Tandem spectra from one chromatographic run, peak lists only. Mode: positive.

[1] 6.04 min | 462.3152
225.0253 3
350.1844 16
351.1872 4
352.1985 3
459.3040 4
462.3155 100

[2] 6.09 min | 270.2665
88.0446 11
116.0803 13
270.2661 100

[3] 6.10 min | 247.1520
98.0317 5
107.0320 13
120.0528 13
124.0609 100
148.0617 28
149.0642 6
154.0506 15
165.0920 6

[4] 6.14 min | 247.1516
83.0283 6
103.0271 5
107.0329 8
120.0535 18
124.0612 100
125.0654 6
148.0632 13
154.0526 9
165.0899 9
189.0944 5

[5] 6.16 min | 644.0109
80.9153 5
255.2181 22
256.2228 8
283.2495 100
284.2529 29
311.2836 20
399.2473 5
640.5912 11
641.4080 30
641.5936 14
642.3729 5
642.4149 29
644.0080 23

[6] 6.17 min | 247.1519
120.0554 13
124.0612 100
125.0632 8
148.0632 20
154.0521 10
165.0893 7
189.0970 5

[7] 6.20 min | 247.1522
107.0332 5
120.0545 20
124.0621 100
125.0657 5
148.0637 13
154.0511 13
165.0914 13

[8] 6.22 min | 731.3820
194.9846 11
195.0647 2
197.0611 1
211.0614 2
299.0999 1
341.2598 1
373.1689 1
464.2337 1
481.2418 1
505.2774 1
520.2988 7
521.3024 2
537.3112 1
537.4870 2
538.4846 1
567.2598 1
644.0058 1
658.3236 1
675.3161 4
676.3226 2
677.3127 1
714.3786 5
715.3845 3
716.3722 1
717.3807 1
729.4670 1
731.3817 100

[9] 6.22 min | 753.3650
184.0523 1
198.9554 2
263.1292 1
558.2739 1
751.4914 1
753.3636 100

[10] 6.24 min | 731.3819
109.0755 1
194.9834 17
195.0636 2
195.9884 1
211.0607 2
299.0974 1
300.1026 1
341.2597 1
504.2635 1
511.1939 1
520.2974 9
521.3047 3
522.2998 1
537.3010 1
537.4828 2
538.5079 1
559.4659 1
561.4490 1
644.0041 1
658.3142 1
675.3189 3
676.3169 2
677.3240 1
714.3819 8
715.3865 3
716.3820 1
729.4800 1
731.3806 100

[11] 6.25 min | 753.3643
198.9546 6
558.2761 2
580.5325 2
735.3466 1
751.4522 1
753.3635 100

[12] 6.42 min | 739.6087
194.9825 6
198.9548 8
216.9644 4
381.2901 100
382.2933 28
383.2981 5
385.2286 8
603.5325 2
644.0197 2

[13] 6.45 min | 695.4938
85.0699 7
95.0554 12
109.0736 8
111.0907 6
123.0907 10
151.1272 5
208.1981 4
216.9127 4
225.2054 5
232.0879 4
260.0818 6
277.1038 5
278.0918 6
288.0756 4
299.2476 18
305.1049 19
306.0873 18
309.2663 4
311.2875 25
312.2872 6
372.3207 4
521.4534 7
523.4695 100
524.4738 57
525.4736 5
551.5001 6
552.5063 5
693.4460 4

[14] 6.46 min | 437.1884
229.1442 5
303.1066 7
435.2683 7
437.1895 100

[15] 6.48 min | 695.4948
95.0571 5
97.0727 4
109.0705 4
111.0900 9
137.1066 4
151.1248 3
225.2067 3
232.0803 3
260.0815 6
262.0915 7
263.0797 3
277.1057 4
278.0896 7
288.0772 4
299.2449 13
300.2495 5
305.1014 12
306.0864 14
308.1095 4
309.2667 4
311.2833 17
324.0920 3
523.4197 3
523.4692 100
524.4699 34
525.4769 10
551.4926 3
692.4865 3

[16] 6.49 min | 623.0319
125.9661 4
269.9239 4
287.9356 4
289.9308 8
290.9167 4
329.9482 4
331.9446 11
333.9413 4
351.9503 8
353.9489 4
393.9641 20
395.9616 5
413.9704 14
415.9664 14
455.9819 21
457.9781 7
475.9892 22
477.9858 40
540.0040 100
541.0073 11
558.0153 33
623.0316 95

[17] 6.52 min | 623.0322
125.9661 4
269.9239 4
289.9307 7
290.9165 5
331.9438 11
333.9402 5
351.9506 9
353.9478 5
393.9637 19
413.9698 15
415.9676 15
455.9828 20
457.9792 5
475.9893 24
477.9850 43
540.0045 99
541.0069 8
558.0139 31
623.0314 100

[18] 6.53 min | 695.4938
95.0565 6
97.0714 3
109.0736 8
123.0907 7
151.1264 4
216.9112 3
232.0778 4
250.0921 4
260.0806 8
262.0921 7
277.1074 4
278.0902 7
288.0739 11
299.2452 19
305.1029 13
306.0891 22
307.0894 6
309.2692 5
311.2848 16
312.2926 7
324.0950 5
521.4554 4
522.4583 4
523.4708 100
524.4711 41
525.4744 10
551.5019 8
693.4534 4

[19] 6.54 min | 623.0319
269.9228 4
289.9312 7
290.9153 4
291.9263 5
331.9439 12
333.9400 4
351.9496 8
353.9470 6
393.9641 23
395.9600 4
413.9705 13
415.9660 15
455.9828 21
457.9791 6
475.9893 22
477.9848 39
478.9881 4
540.0037 100
541.0060 9
558.0153 32
623.0321 87

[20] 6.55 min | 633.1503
194.9856 2
223.0465 2
225.0270 1
225.0455 2
285.0003 1
285.9996 2
299.0472 1
300.0566 1
301.0486 2
355.0515 1
356.0599 2
357.0561 4
358.0638 1
373.0934 1
633.1503 100

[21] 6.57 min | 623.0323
289.9319 6
291.9291 4
331.9442 9
351.9508 7
353.9488 4
393.9634 22
413.9716 13
415.9669 11
455.9836 17
457.9781 5
475.9898 20
477.9857 34
478.9832 4
540.0035 100
541.0075 9
558.0153 29
623.0316 93

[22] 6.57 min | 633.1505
109.0767 1
149.0198 1
194.9836 1
223.0479 4
224.0442 1
225.0418 2
226.0268 1
227.0267 1
284.9973 1
286.0009 1
286.9978 2
299.0499 2
300.0491 2
301.0540 2
355.0593 3
356.0616 2
357.0584 5
358.0627 2
360.0214 1
361.0177 1
372.0947 1
431.0841 1
439.3723 1
633.1494 100

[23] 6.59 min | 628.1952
167.0337 10
223.0488 37
224.0469 5
225.0265 19
226.0258 8
266.9885 18
281.0410 12
282.0390 5
283.2473 14
284.9979 35
286.0000 10
286.9950 6
299.0513 55
300.0515 10
341.0139 7
355.0600 100
356.0633 33
357.0592 24
358.0609 10
359.0200 28
360.0224 11
371.0921 19
372.0922 12
373.0830 6
429.0850 8
430.0865 6
625.0369 26
625.2844 8

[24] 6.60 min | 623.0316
125.9653 4
287.9361 4
289.9317 6
290.9138 4
291.9271 5
311.9361 4
329.9486 4
331.9442 12
349.9569 4
351.9500 8
353.9468 5
373.9560 5
393.9638 21
395.9605 4
413.9706 15
415.9670 12
455.9831 20
457.9790 7
475.9898 21
477.9859 40
478.9842 4
540.0040 100
541.0038 9
558.0153 31
623.0314 91

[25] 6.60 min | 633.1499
123.0941 1
194.9842 1
223.0479 1
224.0505 1
225.0457 3
284.9971 3
285.9996 1
286.9940 3
299.0491 4
300.0620 1
301.0424 1
355.0609 3
356.0625 2
357.0615 6
358.0547 1
360.0206 1
361.0178 2
362.0157 1
373.0891 1
375.0648 1
431.0818 1
633.1503 100

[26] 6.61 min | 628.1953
149.0215 10
167.0384 12
207.0173 13
223.0475 46
224.0464 17
225.0256 41
227.0253 18
266.9882 14
281.0394 20
283.2517 43
284.9959 57
286.0011 15
286.9952 15
297.0701 13
299.0511 71
300.0488 20
355.0617 100
356.0609 42
357.0603 20
359.0215 36
371.0932 26
372.1013 11
373.0819 19
429.0806 18
509.4466 16
625.0385 50
625.2884 35
626.5704 13

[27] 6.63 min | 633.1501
123.0921 4
357.0582 5
361.0209 5
510.4515 6
633.1476 100

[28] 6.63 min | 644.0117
80.9178 4
120.9378 4
170.9927 4
255.2204 40
256.2223 10
283.2517 100
284.2549 18
285.2599 5
311.2851 37
312.2853 7
313.2857 4
523.4684 7
545.4526 7
640.5884 16
641.5909 15
642.4252 84
644.0038 7

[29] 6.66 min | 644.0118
120.9398 4
224.0765 4
255.2184 32
256.2223 7
269.2323 4
283.2515 100
284.2552 28
285.2556 7
311.2855 33
312.2893 5
523.4698 9
524.4750 7
545.4567 5
546.4507 4
640.5856 21
641.5914 14
642.4218 45
644.0035 4

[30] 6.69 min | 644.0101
71.0522 3
255.2182 29
256.2176 5
283.2502 100
284.2545 23
285.2566 4
311.2832 37
312.2882 15
523.4794 12
524.4717 4
545.4539 5
640.5908 14
641.5935 12
642.3347 3
642.4250 46
644.0103 6

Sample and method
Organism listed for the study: Skin microbe isolates
MS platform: impact HD
Preparation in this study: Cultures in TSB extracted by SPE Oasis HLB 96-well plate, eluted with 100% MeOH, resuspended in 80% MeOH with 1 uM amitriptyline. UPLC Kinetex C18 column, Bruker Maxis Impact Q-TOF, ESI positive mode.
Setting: human skin isolate
Extract: SPE HLB, 100% MeOH elution
Medium: TSB
Material: culture extract of skin isolate
Data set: Human Skin Microbiome Isolates
